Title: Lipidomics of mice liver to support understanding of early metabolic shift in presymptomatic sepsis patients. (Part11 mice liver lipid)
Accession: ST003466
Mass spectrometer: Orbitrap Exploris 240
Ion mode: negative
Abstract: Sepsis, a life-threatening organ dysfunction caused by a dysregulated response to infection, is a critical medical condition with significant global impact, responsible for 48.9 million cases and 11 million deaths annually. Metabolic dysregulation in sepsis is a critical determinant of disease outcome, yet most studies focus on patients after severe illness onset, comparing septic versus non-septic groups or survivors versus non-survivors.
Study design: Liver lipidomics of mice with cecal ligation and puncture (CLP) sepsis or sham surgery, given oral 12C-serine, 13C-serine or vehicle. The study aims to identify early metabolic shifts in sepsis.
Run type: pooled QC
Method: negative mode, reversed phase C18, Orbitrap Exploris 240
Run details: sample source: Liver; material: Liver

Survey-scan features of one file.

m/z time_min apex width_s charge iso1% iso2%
890.197 10.39 3.9e5 12 - - -
1175.156 10.39 3.2e5 19 - - -
1120.135 10.39 3.0e5 7 1 42 -
1102.212 10.39 2.6e5 8 - - -
861.184 10.39 2.1e5 3 - - -
1068.222 10.39 2.1e5 8 - - -
508.122 10.39 2.0e5 8 - - -
879.125 10.39 2.0e5 9 - - -
892.606 10.39 2.0e5 10 - - -
1149.195 10.39 1.8e5 6 - - -
1133.130 10.39 1.5e5 5 - - -
1164.122 10.40 3.2e5 22 - - -
1141.231 10.40 2.5e5 5 - - -
911.464 10.40 2.2e5 5 - - -
995.078 10.40 2.2e5 7 - - -
749.134 10.40 2.2e5 9 - - -
892.484 10.40 2.1e5 16 - - -
1061.230 10.41 3.0e5 15 - - -
223.036 10.41 1.9e5 4 - - -
986.473 10.41 1.6e5 5 - - -
964.484 10.42 1.3e6 17 - - -
727.107 10.42 1.3e6 10 1 65 51
461.116 10.42 1.1e6 8 1 49 28
789.144 10.42 5.4e5 10 1 67 65
889.195 10.42 4.6e5 12 - - -
1167.120 10.42 3.8e5 12 - - -
928.514 10.42 3.3e5 18 - - -
1059.231 10.42 3.0e5 15 - - -
918.486 10.42 2.8e5 5 - - -
672.100 10.42 2.4e5 7 - - -
671.099 10.42 2.1e5 9 - - -
1071.154 10.42 1.9e5 6 - - -
1005.242 10.42 1.7e5 5 - - -
900.520 10.42 1.6e5 5 - - -
1054.248 10.44 9.9e5 14 - - -
836.532 10.44 8.4e5 14 - - -
824.497 10.44 7.3e5 16 - - -
507.121 10.44 5.1e5 8 - - -
904.520 10.44 2.5e5 6 - - -
1124.171 10.45 1.5e6 19 - - -
1027.365 10.45 8.0e5 8 - - -
1026.366 10.45 7.6e5 8 - - -
880.520 10.45 5.2e5 14 - - -
1128.166 10.45 4.5e5 12 - - -
1080.175 10.45 4.2e5 5 - - -
1176.154 10.45 3.0e5 6 - - -
729.177 10.45 3.0e5 10 - - -
829.534 10.45 3.0e5 13 - - -
980.458 10.45 2.8e5 13 - - -
226.024 10.45 2.1e5 4 - - -
1086.249 10.45 2.0e5 11 - - -
1044.179 10.45 1.9e5 14 - - -
1095.440 10.45 1.6e5 6 - - -
1027.392 10.46 9.0e5 10 - - -
864.506 10.46 8.5e5 14 1 63 -
898.502 10.46 6.2e5 11 - - -
201.071 10.46 5.6e5 7 - - -
1137.247 10.46 4.0e5 18 1 102 -
1079.171 10.46 2.9e5 13 - - -
1033.474 10.46 2.7e5 8 - - -
1153.127 10.46 2.5e5 16 - - -
1121.136 10.46 2.2e5 14 - - -
929.516 10.46 2.1e5 5 - - -
882.523 10.46 2.0e5 6 - - -
1027.142 10.47 6.9e5 6 - - -
1026.143 10.47 5.6e5 8 - - -
203.074 10.47 5.5e5 9 - - -
850.500 10.47 5.1e5 14 - - -
1050.251 10.47 4.8e5 12 - - -
803.196 10.47 4.1e5 9 - - -
203.087 10.48 1.3e6 10 - - -
1026.109 10.48 6.5e5 5 3 99 -
1047.240 10.48 6.5e5 14 - - -
825.500 10.48 4.0e5 15 1 69 -
256.567 10.48 2.5e5 9 - - -
256.817 10.48 2.5e5 10 - - -
954.458 10.48 2.4e5 18 - - -
730.178 10.48 2.4e5 13 - - -
1043.179 10.48 2.3e5 12 - - -
1087.250 10.48 2.3e5 14 - - -
593.122 10.48 2.0e5 19 - - -
256.560 10.48 2.0e5 8 - - -
343.995 10.48 1.6e5 9 - - -
1026.394 10.49 9.2e5 8 - - -
299.043 10.49 6.4e5 10 - - -
1028.392 10.49 5.2e5 11 - - -
1027.437 10.49 4.2e5 10 1 45 -
317.072 10.49 2.2e5 11 - - -
256.310 10.49 2.2e5 5 - - -
953.470 10.49 2.1e5 7 - - -
257.067 10.49 1.8e5 6 - - -
1045.174 10.49 1.8e5 10 - - -
298.047 10.50 9.9e5 10 - - -
1055.247 10.50 5.8e5 12 1 60 -
804.197 10.50 3.9e5 9 1 70 -
948.507 10.50 2.5e5 15 - - -
421.226 10.50 2.3e5 10 - - -
919.496 10.50 2.0e5 15 - - -
1025.106 10.51 6.0e5 11 - - -
951.143 10.51 4.0e5 10 1 67 -
